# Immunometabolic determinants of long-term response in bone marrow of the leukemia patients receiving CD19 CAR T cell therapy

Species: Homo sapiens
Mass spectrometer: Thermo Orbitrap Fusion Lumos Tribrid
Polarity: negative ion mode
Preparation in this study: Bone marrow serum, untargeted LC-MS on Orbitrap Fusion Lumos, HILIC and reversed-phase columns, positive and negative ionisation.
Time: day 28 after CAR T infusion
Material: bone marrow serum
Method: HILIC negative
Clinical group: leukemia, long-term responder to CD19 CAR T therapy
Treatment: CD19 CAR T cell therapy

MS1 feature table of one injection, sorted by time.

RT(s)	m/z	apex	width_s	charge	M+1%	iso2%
466	283.1164	9.9e4	3	-	-	-
466	127.0513	7.8e4	4	-	-	-
467	197.9632	1.5e5	14	-	-	-
467	362.9819	9.9e4	18	-	-	-
467	139.0262	8.6e4	2	-	-	-
469	131.0350	4.6e5	3	1	5	-
469	235.0200	2.4e5	3	-	-	-
469	317.0231	1.8e5	3	-	-	-
469	153.0169	1.3e5	3	-	-	-
469	399.0263	1.3e5	3	-	-	-
470	213.0171	1.3e5	16	-	-	-
470	231.0486	1.1e5	6	-	-	-
471	254.9611	2.2e5	16	-	-	-
471	116.9724	2.2e5	20	-	-	-
472	440.9494	1.4e5	11	1	17	-
472	314.9281	1.2e5	11	1	20	-
472	276.9429	1.1e5	10	-	-	-
472	522.9526	7.8e4	12	-	-	-
473	146.9659	3.6e5	11	-	-	-
473	358.9463	2.0e5	10	1	13	-
473	248.9604	1.4e5	18	-	-	-
473	292.8916	1.3e5	9	-	-	-
473	236.9527	7.8e4	8	-	-	-
473	256.9610	2.4e5	12	-	-	-
473	286.9119	7.8e4	8	-	-	-
474	232.9247	5.9e5	12	-	-	-
474	208.9346	1.7e5	8	-	-	-
474	119.0169	8.9e5	5	-	-	-
474	196.0728	3.0e5	5	1	8	-
474	250.9816	1.2e5	10	-	-	-
474	174.0020	8.9e4	12	-	-	-
474	233.9242	8.1e4	12	-	-	-
475	149.0455	4.6e5	4	-	-	-
475	235.0200	1.3e5	3	-	-	-
475	139.0262	9.7e4	19	-	-	-
475	319.0671	8.4e4	4	-	-	-
475	131.0350	6.7e5	5	1	5	-
475	269.0878	9.6e4	9	-	-	-
475	466.1287	8.4e4	5	-	-	-
475	87.0452	8.3e4	5	-	-	-
476	132.0666	1.9e5	4	-	-	-
476	187.1088	8.1e5	4	1	7	-
476	135.0299	6.0e5	9	1	5	-
476	212.0540	4.8e5	5	1	6	-
476	75.0087	3.4e5	40	-	-	-
477	173.0091	3.9e5	3	1	6	-
477	302.1222	2.4e5	4	1	12	-
477	129.0193	2.4e5	5	-	-	-
477	241.0807	1.8e5	4	-	-	-
477	324.0726	1.4e5	4	1	17	-
477	226.0391	1.3e5	4	-	-	-
477	228.0853	1.2e5	4	-	-	-
477	85.0295	1.1e5	4	-	-	-
477	226.0752	1.0e5	3	-	-	-
477	266.0882	8.7e4	4	-	-	-
477	381.2245	8.1e4	3	-	-	-
477	121.0444	9.5e5	5	1	4	-
477	317.0209	9.0e5	4	1	17	-
477	179.0381	6.4e5	5	1	5	-
477	155.0018	5.6e5	41	-	-	-
477	208.0646	5.1e5	3	1	6	-
477	256.9997	5.0e5	4	1	10	-
477	199.0700	3.9e5	4	1	8	-
477	117.0193	3.3e5	5	-	-	-
477	262.0055	2.4e5	4	-	-	-
477	245.9837	2.2e5	3	1	10	-
477	268.1038	1.8e5	4	-	-	-
477	249.1457	1.4e5	3	-	-	-
477	184.0283	1.4e5	3	-	-	-
477	77.0545	9.5e4	5	-	-	-
477	196.0615	9.3e4	6	-	-	-
478	94.9806	6.8e5	8	-	-	-
478	293.1759	5.6e5	10	1	18	-
478	167.0132	4.1e5	7	-	-	-
478	105.0193	1.9e5	8	-	-	-
478	128.0353	1.9e5	5	-	-	-
478	236.1054	1.6e5	8	1	11	-
478	76.9700	1.6e5	7	-	-	-
478	166.9838	1.3e5	6	-	-	-
478	145.0618	1.2e5	6	-	-	-
478	120.0165	1.1e5	6	-	-	-
478	132.0302	1.1e5	7	-	-	-
478	285.9998	1.1e5	6	-	-	-
478	147.0662	7.9e4	8	-	-	-
478	96.9762	3.1e5	23	-	-	-
478	334.0498	2.6e5	5	1	13	-
478	252.0465	1.9e5	5	-	-	-
478	165.0405	1.0e5	8	-	-	-
478	156.9975	9.9e4	13	-	-	-
478	144.0302	8.3e4	10	-	-	-
479	196.9943	9.6e5	13	-	-	-
479	167.0210	7.8e5	3	1	5	-
479	154.9474	6.0e5	13	-	-	-
479	232.9790	2.4e5	9	-	-	-
479	173.9575	2.3e5	13	1	15	-
479	416.0531	1.6e5	6	-	-	-
479	178.9838	9.6e4	11	-	-	-
479	198.9906	9.1e4	15	-	-	-
479	245.0431	7.8e4	4	-	-	-
479	241.0919	6.3e5	4	1	7	-
479	174.9542	2.2e5	11	-	-	-
479	405.0982	1.3e5	3	-	-	-
479	291.1676	1.1e5	3	-	-	-
479	323.0951	9.9e4	3	-	-	-
479	217.0297	9.1e4	11	-	-	-
479	197.9939	8.9e4	9	-	-	-
479	487.1014	8.0e4	3	-	-	-
481	130.0621	1.2e6	3	1	5	-
481	341.0723	1.0e5	3	-	-	-
481	190.0179	8.0e4	4	-	-	-
481	436.1654	4.2e5	3	-	-	-
481	186.0884	4.1e5	4	1	6	-
481	365.1168	3.9e5	3	1	10	-
481	294.0683	3.7e5	5	-	-	-
481	376.0716	2.9e5	5	-	-	-
481	188.0208	2.4e5	4	-	-	-
481	447.1202	2.0e5	3	-	-	-
481	215.0396	1.5e5	4	-	-	-
481	112.0516	1.3e5	5	-	-	-
481	339.1399	1.3e5	3	-	-	-
481	458.0750	1.1e5	5	-	-	-
481	242.0760	9.9e4	4	-	-	-
481	518.1684	8.0e4	2	-	-	-
482	72.9931	2.6e5	54	1	11	-
482	342.1307	1.8e5	4	1	16	-
483	215.0327	2.8e5	11	-	-	-
483	130.0622	2.7e5	2	-	-	-
484	358.9463	1.9e5	6	1	13	-
484	336.9643	7.9e4	6	-	-	-
484	387.0264	3.5e5	6	1	12	-
484	146.9659	2.4e5	7	-	-	-
484	116.9724	1.6e5	6	-	-	-
485	469.0296	9.9e4	6	-	-	-
485	440.9495	9.3e4	5	-	-	-
485	254.9611	2.6e5	6	-	-	-
485	194.9887	2.3e5	18	-	-	-
485	276.9430	1.4e5	6	-	-	-
485	236.9528	1.3e5	7	-	-	-
486	314.9282	1.6e5	6	1	18	-
486	336.9099	9.4e4	6	-	-	-
486	144.0665	1.5e5	4	-	-	-
486	315.0905	1.5e5	7	2	38	-
486	226.0698	9.0e4	3	-	-	-
487	255.0963	4.1e5	3	1	8	-
487	337.0996	8.1e4	3	-	-	-
488	74.0247	1.4e6	2	-	-	-
488	364.0604	2.1e5	11	1	10	-
488	446.0637	8.7e4	12	-	-	-
489	314.1335	8.2e5	3	1	13	-
489	282.0571	3.4e5	10	-	-	-
489	423.0977	1.9e5	6	1	16	-
489	339.0756	8.2e4	2	-	-	-
490	119.0542	7.6e5	5	1	13	-
490	203.0285	7.3e5	6	1	5	-
490	400.1315	4.9e5	3	1	12	-
490	287.0103	4.2e5	4	1	10	-
490	176.0096	3.5e5	9	-	-	-
490	369.9937	2.4e5	6	1	15	10
490	482.1349	1.9e5	3	1	16	-
490	351.9831	1.4e5	6	1	23	17
490	178.0066	1.1e5	9	-	-	-
490	196.0283	1.0e5	5	-	-	-
490	541.1723	9.2e4	3	-	-	-
490	317.0501	9.2e4	4	-	-	-
490	341.0943	4.5e5	4	1	11	-
490	257.0868	4.1e5	3	1	8	-
490	298.1144	2.8e5	6	1	10	-
490	334.0633	2.0e5	6	1	14	-
490	256.0859	1.4e5	5	-	-	-
490	398.1271	1.0e5	3	-	-	-
490	209.0431	8.6e4	3	-	-	-
490	311.6660	7.9e4	3	-	-	-
491	267.1098	2.7e5	4	1	12	-
491	116.0466	8.4e4	3	-	-	-
491	316.0526	8.1e4	6	-	-	-
492	127.0513	1.2e6	3	1	6	-
492	268.0915	5.7e5	3	1	9	-
492	209.0543	4.0e5	4	1	8	-
492	350.0948	1.4e5	3	-	-	-
492	409.1320	1.2e5	3	-	-	-
492	277.0918	9.2e4	2	-	-	-
492	291.0575	1.3e5	3	-	-	-
492	214.0333	9.6e4	9	-	-	-
492	432.0981	8.5e4	3	-	-	-
493	165.0193	5.9e5	7	1	9	-
493	121.0295	2.5e5	162	-	-	-
493	321.0828	8.1e4	3	-	-	-
493	230.0646	1.4e5	9	-	-	-
494	132.0666	3.4e5	4	-	-	-
494	273.1069	1.3e5	3	-	-	-
494	214.0697	1.0e5	3	-	-	-
494	209.0431	8.4e4	3	-	-	-
495	341.1090	4.5e5	3	1	12	-
495	377.0857	2.0e5	3	-	-	-
495	314.9283	1.3e5	4	-	-	-
495	460.1677	1.2e5	3	-	-	-
495	276.9429	1.1e5	4	-	-	-
495	336.9099	8.3e4	3	-	-	-
495	365.1354	7.9e4	3	-	-	-
495	358.9462	1.5e5	4	-	-	-
